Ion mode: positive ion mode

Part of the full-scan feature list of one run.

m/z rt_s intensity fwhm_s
117.959 873 1.4e1 5
102.134 873 1.0e1 4
564.534 873 6.1e0 5
101.506 874 8.7e0 3
520.489 874 6.1e0 5
101.969 874 5.4e0 5
273.173 874 9.1e0 9
286.919 875 1.6e1 6
453.788 875 1.0e1 5
313.913 875 9.1e0 5
644.603 875 6.1e0 5
145.960 875 2.6e1 13
144.988 875 2.2e1 3
113.518 875 6.1e0 6
582.619 875 5.1e0 6
142.990 876 2.4e1 4
128.957 876 5.1e0 6
100.015 876 2.0e1 5
562.540 876 8.1e0 4
590.560 876 6.5e0 4
113.965 877 1.1e1 7
524.531 877 9.1e0 5
622.623 877 7.5e0 5
137.963 877 7.1e0 4
256.271 877 2.6e1 5
242.895 877 5.2e0 5
186.981 878 3.5e1 5
117.960 878 9.1e0 4
115.966 878 2.9e1 23
313.276 878 2.8e1 12
101.011 878 1.1e1 5
466.245 878 1.1e1 6
271.103 878 6.1e0 3
512.517 878 6.1e0 8
102.091 879 6.1e0 4
124.971 879 4.1e0 5
256.265 879 2.4e1 4
606.596 879 1.0e1 4
149.026 879 6.1e0 4
548.516 880 7.1e0 5
554.586 880 6.1e0 6
636.316 880 1.0e1 4
112.086 880 7.6e0 5
566.571 881 1.0e1 4
314.277 881 9.1e0 5
562.509 881 7.4e0 2
155.001 881 5.1e0 5
539.202 881 1.7e1 5
101.509 881 1.5e1 3
456.455 881 5.6e0 10
113.514 881 5.2e0 5
639.297 882 1.2e1 4
100.012 883 2.0e1 2
284.913 883 2.9e1 6
110.020 883 2.0e1 4
165.992 883 1.9e1 5
635.659 883 4.1e0 4
494.819 884 1.5e1 10
178.993 884 1.0e1 3
240.882 884 6.1e0 4
532.493 884 6.1e0 5
125.974 884 9.1e0 8
313.909 885 1.3e1 6
114.017 885 1.0e1 7
544.520 885 6.1e0 4
112.974 885 6.1e0 7
621.592 885 4.2e0 4
113.964 885 1.2e1 8
570.458 885 5.1e0 4
272.889 886 1.1e1 4
102.128 886 1.1e1 9
102.082 886 6.1e0 8
638.659 886 8.2e0 3
604.586 886 8.1e0 4
112.340 886 3.0e0 3
101.073 887 2.2e1 4
247.889 887 9.1e0 3
101.011 888 1.4e1 3
590.555 888 1.0e1 6
291.613 888 6.1e0 7
486.521 888 6.1e0 3
478.430 888 5.8e0 3
360.833 888 5.1e0 3
158.970 888 2.0e1 5
101.963 888 1.2e1 3
560.513 888 9.1e0 5
100.015 889 2.3e1 6
141.956 889 1.7e1 3
142.989 890 2.2e1 4
510.497 890 1.7e1 3
566.569 890 1.3e1 2
539.541 890 1.0e1 5
656.588 890 6.1e0 4
113.970 891 1.6e1 5
520.485 891 1.4e1 4
282.289 892 2.8e1 6
539.195 892 1.6e1 5
563.523 892 9.1e0 5
612.645 892 3.6e0 4
101.507 892 1.7e1 7
537.519 892 8.1e0 5
144.986 893 2.6e1 7
522.503 893 1.7e1 13
525.526 893 5.1e0 3
101.011 893 1.9e1 5
658.599 893 1.0e1 5
586.530 893 8.1e0 4
476.419 893 4.1e0 6
137.970 894 1.4e1 11
561.532 894 5.6e0 4
496.479 895 1.9e1 4
470.481 895 9.2e0 5
207.027 895 9.1e0 8
505.261 895 1.4e1 4
646.630 896 1.7e1 4
102.133 896 9.1e0 4
102.093 896 6.1e0 6
508.487 896 1.8e1 5
153.960 896 6.1e0 6
608.613 897 2.0e1 5
532.489 897 1.4e1 5
494.467 897 1.3e1 6
574.523 897 1.1e1 5
549.519 897 9.1e0 3
108.520 897 5.1e0 5
520.488 897 1.4e1 5
538.539 898 2.2e1 7
568.598 898 1.3e1 2
604.598 898 1.0e1 5
125.975 898 9.1e0 7
128.951 898 5.1e0 3
113.965 899 1.6e1 6
498.518 899 1.1e1 5
112.967 899 1.1e1 5
546.499 900 1.2e1 4
124.092 900 6.1e0 5
183.973 900 1.5e1 4
185.988 900 1.3e1 8
145.957 901 3.6e1 5
510.511 901 1.7e1 5
447.257 901 1.7e1 4
154.963 901 8.9e0 3
165.995 901 3.4e1 7
286.912 901 3.3e1 6
224.994 901 1.9e1 8
606.601 901 1.7e1 5
468.458 901 1.5e1 4
622.668 901 1.4e1 4
341.892 901 1.1e1 4
109.518 901 7.1e0 5
105.960 901 5.1e0 7
241.887 902 3.1e1 5
138.981 902 3.0e1 5
114.016 902 2.2e1 8
632.611 902 1.4e1 4
588.547 902 1.3e1 5
638.671 902 1.4e1 6
620.619 903 1.7e1 9
300.898 903 7.1e0 4
560.520 903 1.3e1 11
597.656 903 6.1e0 4
114.514 903 3.6e0 4
114.019 904 2.4e1 11
256.916 904 3.3e1 3
113.521 904 1.3e1 6
601.577 904 8.1e0 4
117.965 905 2.3e1 8
158.966 905 2.1e1 5
182.199 905 1.3e1 5
101.971 905 1.1e1 6
360.826 905 8.1e0 4
564.550 905 2.8e1 3
185.993 905 1.1e1 5
146.990 906 2.5e1 3
520.482 906 1.6e1 2
468.464 906 9.1e0 5
567.565 906 8.1e0 5
590.568 906 2.1e1 6
167.992 906 1.8e1 8
660.655 906 1.6e1 4
580.577 906 1.6e1 4
559.402 906 6.1e0 2
306.882 906 5.1e0 5
484.490 907 2.2e1 4
610.630 907 2.0e1 4
634.651 907 1.7e1 7
694.665 907 1.0e1 5
124.967 907 1.7e1 8
125.974 907 1.7e1 6
183.968 908 2.1e1 6
113.969 908 3.2e1 5
241.892 908 2.8e1 6
256.922 908 2.6e1 5
146.985 908 2.0e1 4
632.620 908 1.1e1 4
100.963 909 2.0e1 6
574.521 909 1.9e1 5
624.635 909 1.9e1 9
597.637 909 7.1e0 4
652.696 909 6.3e0 4
